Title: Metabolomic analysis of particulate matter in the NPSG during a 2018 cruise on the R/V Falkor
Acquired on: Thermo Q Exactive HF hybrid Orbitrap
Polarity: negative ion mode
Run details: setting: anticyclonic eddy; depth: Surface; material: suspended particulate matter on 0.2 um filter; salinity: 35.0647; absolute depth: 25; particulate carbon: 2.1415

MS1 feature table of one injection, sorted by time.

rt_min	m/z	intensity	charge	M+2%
4.80	247.119	1.2e5	-	-
4.80	405.214	1.0e5	-	-
4.80	562.875	9.5e4	-	-
4.82	188.905	9.9e4	-	-
4.85	75.993	1.6e5	-	-
4.85	200.173	1.4e5	-	-
4.85	278.133	1.3e5	-	-
4.85	285.135	1.2e5	-	-
4.86	60.870	4.5e5	-	-
4.86	329.161	1.5e5	-	-
4.88	142.962	1.4e5	-	-
4.91	63.999	1.4e5	-	-
4.92	257.140	1.5e5	-	-
4.95	61.009	1.7e5	-	-
4.95	375.203	1.5e5	-	-
4.95	60.974	1.2e5	-	-
4.95	378.874	1.1e5	-	-
4.97	60.870	4.7e5	-	-
4.97	60.974	1.9e5	-	-
4.98	117.055	1.3e5	-	-
4.98	119.060	1.3e5	-	-
4.98	287.114	1.1e5	-	-
5.00	82.040	5.7e5	-	-
5.00	121.040	1.2e5	-	-
5.01	60.957	2.6e5	-	-
5.01	60.979	1.7e5	-	-
5.01	247.119	9.4e4	-	-
5.03	367.882	1.9e5	-	-
5.06	325.185	8.5e4	-	-
5.07	285.135	1.1e5	-	-
5.09	293.176	1.8e5	-	-
5.09	121.028	1.1e5	-	-
5.11	60.957	2.3e5	-	-
5.11	227.337	1.9e5	-	-
5.12	61.017	5.6e5	-	-
5.12	68.013	3.9e5	-	-
5.12	65.997	3.8e5	-	-
5.12	61.027	2.6e5	-	-
5.14	114.935	5.9e5	-	-
5.14	124.998	1.5e5	-	-
5.14	612.797	1.2e5	-	-
5.14	96.984	1.0e5	-	-
5.15	118.040	7.8e5	-	-
5.15	134.035	7.7e5	-	-
5.15	171.067	6.4e5	-	-
5.15	121.051	6.2e5	-	-
5.15	157.051	5.8e5	-	-
5.15	133.051	5.4e5	-	-
5.15	150.066	5.2e5	-	-
5.15	147.067	4.9e5	-	-
5.15	163.062	4.9e5	-	-
5.15	198.078	4.4e5	-	-
5.15	175.061	4.0e5	-	-
5.15	186.078	4.0e5	-	-
5.15	122.035	3.4e5	-	-
5.15	146.071	2.8e5	-	-
5.15	144.056	2.7e5	-	-
5.15	138.066	2.3e5	-	-
5.15	161.046	1.7e5	-	-
5.15	249.098	9.5e4	-	-
5.17	119.034	1.5e5	-	-
5.17	375.203	1.2e5	-	-
5.18	130.086	1.8e5	-	-
5.20	60.974	1.7e5	-	-
5.20	418.866	1.5e5	-	-
5.20	352.895	1.3e5	-	-
5.20	80.916	1.3e5	-	-
5.20	182.955	9.3e4	-	-
5.21	245.139	1.6e5	-	-
5.23	60.967	7.5e5	-	-
5.23	61.017	4.7e5	-	-
5.23	301.130	1.3e5	-	-
5.23	389.871	1.1e5	-	-
5.24	60.870	5.6e5	-	-
5.24	154.947	1.2e5	-	-
5.24	199.133	1.1e5	-	-
5.26	315.145	1.6e5	-	-
5.26	560.876	1.4e5	-	-
5.26	287.114	1.3e5	-	-
5.29	92.024	5.5e5	-	-
5.29	82.040	5.4e5	-	-
5.29	105.045	5.1e5	-	-
5.29	120.056	5.0e5	-	-
5.29	65.013	4.7e5	-	-
5.29	148.051	4.7e5	-	-
5.29	150.066	4.7e5	-	-
5.29	123.055	4.6e5	-	-
5.29	136.051	4.5e5	-	-
5.29	118.040	4.5e5	-	-
5.29	171.067	4.5e5	-	-
5.29	111.055	4.3e5	-	-
5.29	81.045	4.3e5	-	-
5.29	147.067	3.8e5	-	-
5.29	138.066	3.1e5	-	-
5.29	110.035	3.1e5	-	-
5.29	162.066	2.8e5	-	-
5.29	96.056	2.1e5	-	-
5.29	187.061	2.1e5	-	-
5.29	95.024	2.0e5	-	-
5.29	93.008	2.0e5	-	-
5.29	125.035	1.7e5	-	-
5.29	146.035	1.6e5	-	-
5.29	506.833	1.5e5	-	-
5.29	133.040	1.3e5	-	-
5.29	108.056	1.3e5	-	-
5.29	215.165	1.1e5	-	-
5.29	123.901	1.0e5	-	-
5.29	137.035	9.9e4	-	-
5.29	349.187	9.2e4	-	-
5.30	82.029	4.5e5	-	-
5.30	135.970	4.1e5	-	-
5.30	131.035	3.9e5	-	-
5.30	186.078	2.8e5	-	-
5.30	124.051	2.6e5	-	-
5.30	122.035	2.5e5	-	-
5.30	75.008	1.7e5	-	-
5.30	114.019	1.6e5	-	-
5.30	160.051	1.5e5	-	-
5.30	217.072	9.9e4	-	-
5.30	189.113	9.2e4	-	-
5.32	114.935	6.1e5	-	-
5.32	301.166	1.5e5	-	-
5.32	303.903	1.4e5	-	-
5.32	389.182	8.9e4	-	-
5.33	121.028	1.5e5	-	-
5.33	409.867	1.4e5	-	-
5.33	191.092	1.2e5	-	-
5.35	283.906	9.7e4	-	-
5.35	299.150	9.4e4	-	-
5.36	157.086	1.2e5	-	-
5.36	290.133	8.9e4	-	-
5.36	283.119	8.9e4	-	-
5.38	169.086	1.3e5	-	-
5.38	277.166	1.0e5	-	-
5.39	205.159	1.2e5	-	-
5.39	305.125	1.0e5	-	-
5.41	168.004	1.4e5	-	-
5.41	405.213	1.0e5	-	-
5.42	60.870	5.6e5	-	-
5.42	336.328	1.9e5	-	-
5.42	101.023	1.8e5	-	-
5.42	61.009	1.6e5	-	-
5.42	231.124	1.0e5	-	-
5.44	61.027	2.8e5	-	-
5.44	103.039	1.4e5	-	-
5.44	117.091	9.5e4	-	-
5.45	141.965	9.4e4	-	-
5.48	137.940	2.0e5	-	-
5.48	336.889	1.4e5	-	-
5.48	96.056	1.2e5	-	-
5.48	149.046	8.8e4	-	-
5.50	61.017	6.6e5	-	-
5.52	105.959	3.8e5	-	-
5.53	61.002	5.9e5	-	-
5.53	172.062	1.5e5	-	-
5.53	124.001	1.2e5	-	-
5.53	198.078	1.2e5	-	-
5.53	154.946	1.1e5	-	-
5.55	60.967	5.6e5	-	-
5.55	189.113	1.1e5	-	-
5.55	357.192	1.0e5	-	-
5.56	217.072	1.6e5	-	-
5.56	243.087	1.3e5	-	-
5.56	119.034	1.1e5	-	-
5.56	349.187	1.1e5	-	-
5.59	333.156	3.2e5	-	-
5.59	165.018	1.1e5	-	-
5.61	60.870	4.6e5	-	-
5.61	111.044	1.1e5	-	-
5.61	182.955	9.7e4	-	-
5.62	114.935	5.3e5	-	-
5.62	227.092	1.5e5	-	-
5.62	130.086	1.4e5	-	-
5.62	301.166	9.1e4	-	-
5.64	168.004	1.8e5	-	-
5.64	150.055	9.9e4	-	-
5.65	185.081	3.6e5	-	-
5.65	131.083	1.7e5	-	-
5.65	61.008	1.5e5	-	-
5.67	116.071	1.4e5	-	-
5.68	199.097	1.4e5	-	-
5.68	331.140	1.3e5	-	-
5.68	356.885	1.1e5	-	-
5.70	290.133	1.3e5	-	-
5.70	329.161	1.1e5	-	-
5.71	128.034	5.6e5	-	-
5.71	114.935	5.1e5	-	-
5.71	92.024	3.4e5	-	-
5.71	61.027	2.9e5	-	-
5.71	60.974	2.0e5	-	-
5.71	110.035	1.6e5	-	-
5.71	373.187	1.3e5	-	-
5.71	146.071	1.2e5	-	-
5.71	206.949	1.0e5	-	-
5.71	231.124	9.6e4	-	-
5.73	132.056	7.1e5	-	-
5.73	133.051	2.0e5	-	-
5.73	178.072	1.8e5	-	-
5.73	124.051	1.7e5	-	-
5.73	117.927	1.5e5	-	-
5.73	560.876	1.4e5	-	-
5.73	96.959	1.4e5	-	-
5.73	61.004	1.2e5	-	-
5.74	375.203	1.4e5	-	-
5.76	405.213	1.1e5	-	-
5.77	219.124	2.1e5	-	-
5.77	257.140	1.3e5	-	-
5.77	235.082	1.1e5	-	-
5.77	211.097	8.8e4	-	-
5.77	153.091	8.6e4	-	-
5.79	275.114	2.5e5	-	-
5.79	199.133	1.2e5	-	-
5.79	205.159	1.1e5	-	-
5.79	277.166	1.1e5	-	-
5.80	97.065	3.0e5	-	-
5.80	331.177	1.4e5	-	-
5.82	162.041	1.5e5	-	-
5.82	117.091	1.1e5	-	-
5.83	60.870	5.7e5	-	-
5.83	135.944	3.4e5	-	-
5.83	273.098	2.1e5	-	-
5.83	336.889	1.2e5	-	-
5.85	293.176	1.8e5	-	-
5.87	239.140	1.7e5	-	-
5.87	144.056	1.4e5	-	-
5.87	349.187	1.3e5	-	-
5.87	267.074	1.2e5	-	-
5.87	285.135	1.1e5	-	-
5.88	60.975	1.7e5	-	-
5.88	301.166	1.4e5	-	-
5.88	257.140	1.3e5	-	-
5.88	100.039	1.3e5	-	-
5.88	389.871	1.3e5	-	-
5.90	227.339	1.5e5	-	-
5.90	166.050	1.2e5	-	-
5.90	389.182	1.2e5	-	-
5.90	142.962	1.2e5	-	-
5.90	249.098	8.8e4	-	-
5.91	61.009	2.2e5	-	-
5.91	60.979	1.3e5	-	-
5.91	157.086	1.1e5	-	-
5.94	139.016	2.1e5	-	-
5.94	195.905	1.3e5	-	-
5.94	303.903	1.2e5	-	-
5.94	150.055	1.0e5	-	-
5.94	378.874	9.4e4	-	-
5.96	61.001	7.7e5	-	-
5.96	65.013	5.1e5	-	-
5.96	92.024	4.6e5	-	-
5.96	82.040	4.6e5	-	-
5.96	151.062	2.0e5	-	-
5.96	199.134	1.0e5	-	-
5.96	200.173	1.0e5	-	-
5.96	124.001	9.7e4	-	-
5.97	61.998	1.9e5	-	-
5.99	111.019	1.1e5	-	-
5.99	185.118	1.0e5	-	-
6.00	335.172	2.0e5	-	-
6.00	305.124	1.4e5	-	-
6.00	215.165	1.1e5	-	-
6.00	123.044	8.6e4	-	-
6.02	257.140	1.5e5	-	-
6.02	96.959	1.2e5	-	-
6.02	100.052	9.1e4	-	-
6.04	231.124	8.6e4	-	-
6.05	61.009	1.9e5	-	-
6.07	126.997	3.9e5	-	-
6.07	375.203	1.3e5	-	-
6.07	352.895	1.3e5	-	-
6.07	331.140	1.2e5	-	-
6.08	336.889	1.7e5	-	-
6.10	124.990	6.6e5	-	-
6.10	136.076	2.3e5	-	-
6.10	227.334	2.2e5	-	-
6.10	217.072	1.6e5	-	-
6.10	101.034	1.5e5	-	-
6.10	139.076	8.5e4	-	-
6.11	301.130	1.2e5	-	-
6.11	290.133	9.3e4	-	-
6.13	99.019	1.4e5	-	-
6.13	60.016	1.3e5	-	-
6.14	303.145	1.9e5	-	-
6.14	157.015	1.3e5	-	-
6.16	125.035	1.1e5	-	-
6.16	78.918	1.1e5	-	-
6.17	114.935	4.7e5	-	-
6.17	60.974	2.0e5	-	-
6.17	227.092	1.0e5	-	-
6.17	301.166	1.0e5	-	-
6.17	506.833	9.9e4	-	-
6.19	356.885	1.4e5	-	-
6.19	239.140	8.7e4	-	-
6.20	65.013	5.3e5	-	-
6.20	114.019	1.5e5	-	-
6.20	149.046	1.5e5	-	-
6.20	83.049	1.4e5	-	-
6.20	111.019	1.1e5	-	-
6.20	169.086	9.9e4	-	-
6.20	124.998	9.4e4	-	-
6.22	165.019	1.1e5	-	-
6.22	100.039	9.6e4	-	-
6.25	261.098	9.7e4	-	-
6.25	268.925	9.3e4	-	-
6.25	200.173	8.5e4	-	-
6.26	118.040	3.2e5	-	-
6.26	60.974	1.7e5	-	-
6.26	102.055	1.1e5	-	-
6.28	129.055	4.7e5	-	-
6.28	136.039	1.6e5	-	-
6.28	123.044	9.8e4	-	-
6.29	60.870	4.6e5	-	-
6.29	61.027	2.5e5	-	-
6.31	120.056	6.8e5	-	-
6.31	157.051	6.7e5	-	-
6.31	148.051	6.4e5	-	-
6.31	134.035	5.7e5	-	-
6.31	171.067	5.4e5	-	-
6.31	133.051	5.0e5	-	-
6.31	163.062	4.8e5	-	-
6.31	150.066	4.7e5	-	-
6.31	147.066	4.1e5	-	-
6.31	162.066	4.0e5	-	-
6.31	189.077	3.3e5	-	-
6.31	187.061	2.7e5	-	-
6.31	144.056	2.5e5	-	-
6.31	108.019	1.6e5	-	-
6.31	247.119	1.5e5	-	-
6.31	200.094	1.3e5	-	-
6.33	60.967	5.3e5	-	-
6.33	227.337	1.8e5	-	-
6.33	203.056	1.3e5	-	-
6.33	235.082	1.3e5	-	-
6.33	261.135	1.1e5	-	-
6.34	291.145	2.8e5	-	-
6.34	61.003	2.1e5	-	-
6.34	229.108	1.8e5	-	-
6.34	227.201	9.6e4	-	-
6.34	345.156	9.1e4	-	-
6.34	166.050	8.7e4	-	-
6.36	135.970	3.9e5	-	-
6.36	151.062	1.2e5	-	-
6.36	206.937	1.2e5	-	-
6.36	245.139	1.2e5	-	-
6.37	161.081	5.8e5	-	-
6.37	100.039	1.1e5	-	-
6.40	96.959	1.8e5	-	-
6.40	336.328	1.2e5	-	-
6.40	440.861	1.0e5	-	-
6.42	74.024	1.0e5	-	-
6.43	82.029	5.4e5	-	-
6.43	136.051	3.9e5	-	-
6.43	130.040	3.6e5	-	-
6.43	125.035	1.5e5	-	-
6.43	195.905	1.2e5	-	-
6.45	148.051	5.0e5	-	-
6.45	201.077	3.0e5	-	-
6.45	235.119	2.6e5	-	-
6.45	150.055	9.9e4	-	-
6.48	389.871	1.3e5	-	-
6.48	166.050	1.1e5	-	-
6.49	61.027	2.7e5	-	-
6.49	418.866	1.7e5	-	-
6.49	111.044	1.0e5	-	-
6.49	373.187	9.4e4	-	-
6.51	60.967	6.9e5	-	-
6.51	227.201	1.2e5	-	-
6.51	299.150	9.8e4	-	-
6.51	239.140	8.7e4	-	-
6.52	229.144	1.5e5	-	-
6.54	249.098	1.2e5	-	-
6.55	143.070	2.9e5	-	-
6.55	243.087	1.6e5	-	-
6.55	157.086	1.3e5	-	-
6.57	61.027	2.4e5	-	-
6.57	103.039	1.6e5	-	-
6.57	139.016	1.3e5	-	-
6.58	68.013	6.2e5	-	-
6.58	108.019	2.3e5	-	-
6.58	61.004	1.4e5	-	-
6.58	275.150	1.2e5	-	-
6.60	60.870	5.0e5	-	-
6.60	231.087	3.2e5	-	-
6.60	182.955	1.2e5	-	-
6.60	261.098	9.8e4	-	-
6.63	233.103	2.7e5	-	-
6.63	156.942	1.0e5	-	-
6.65	81.045	4.2e5	-	-
6.66	120.056	6.8e5	-	-
6.66	130.040	6.7e5	-	-
6.66	105.045	6.2e5	-	-
6.66	148.051	5.3e5	-	-
6.66	131.035	5.2e5	-	-
6.66	118.040	5.0e5	-	-
6.66	163.062	4.8e5	-	-
6.66	133.051	4.2e5	-	-
6.66	177.076	4.1e5	-	-
6.66	189.077	3.0e5	-	-
6.66	162.067	2.8e5	-	-
6.66	172.023	2.7e5	-	-
6.66	137.035	2.3e5	-	-
